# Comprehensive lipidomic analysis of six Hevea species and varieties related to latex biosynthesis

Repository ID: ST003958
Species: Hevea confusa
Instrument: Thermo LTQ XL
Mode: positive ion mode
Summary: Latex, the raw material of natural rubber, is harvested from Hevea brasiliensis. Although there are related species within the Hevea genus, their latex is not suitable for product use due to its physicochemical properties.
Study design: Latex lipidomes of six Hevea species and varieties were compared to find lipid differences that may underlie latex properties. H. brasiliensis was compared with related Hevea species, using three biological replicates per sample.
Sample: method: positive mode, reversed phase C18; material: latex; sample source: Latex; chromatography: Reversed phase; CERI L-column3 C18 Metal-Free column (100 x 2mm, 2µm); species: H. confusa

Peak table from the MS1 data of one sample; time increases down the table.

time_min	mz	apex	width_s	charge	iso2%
15.37	519.2	4.3e3	55	-	-
15.37	822.4	2.7e3	17	-	-
15.49	359.0	6.3e3	320	-	-
15.54	888.5	7.5e3	9	1	-
15.54	851.6	5.2e3	12	-	-
15.54	349.2	2.3e3	68	-	-
15.55	871.5	7.1e3	11	1	-
15.55	219.2	4.7e3	29	-	-
15.55	647.4	4.6e3	11	-	-
15.55	1303.2	2.0e3	18	-	-
15.60	710.5	3.3e3	9	-	-
15.63	1259.6	5.0e3	200	-	-
15.67	1019.6	7.7e3	13	1	-
15.67	519.4	6.8e3	11	1	-
15.67	670.5	5.5e3	10	-	-
15.67	385.3	3.7e3	19	-	-
15.68	1003.3	3.1e3	53	-	-
15.73	763.4	1.9e3	14	-	-
15.78	297.1	4.1e3	79	-	-
15.78	687.2	3.8e3	14	-	-
15.78	283.3	3.5e3	19	-	-
15.85	696.5	6.4e3	11	-	-
15.85	411.3	2.9e3	27	-	-
15.92	545.4	6.7e3	16	-	-
15.92	812.7	3.3e3	10	-	-
15.92	223.1	4.6e3	26	-	-
15.92	599.5	2.9e3	6	-	-
15.93	356.1	2.6e3	16	-	-
15.95	597.5	4.5e3	6	-	-
15.96	883.3	3.7e3	44	-	-
15.99	372.1	2.0e3	11	-	-
15.99	249.1	1.9e3	5	-	-
16.01	219.2	4.2e3	10	-	-
16.01	597.5	3.6e3	22	-	-
16.02	401.1	4.2e3	14	-	-
16.02	1209.8	2.7e3	10	-	-
16.05	415.0	6.2e3	120	-	-
16.05	504.1	1.9e3	10	-	-
16.12	986.6	5.8e3	12	-	-
16.12	730.5	2.0e3	13	-	-
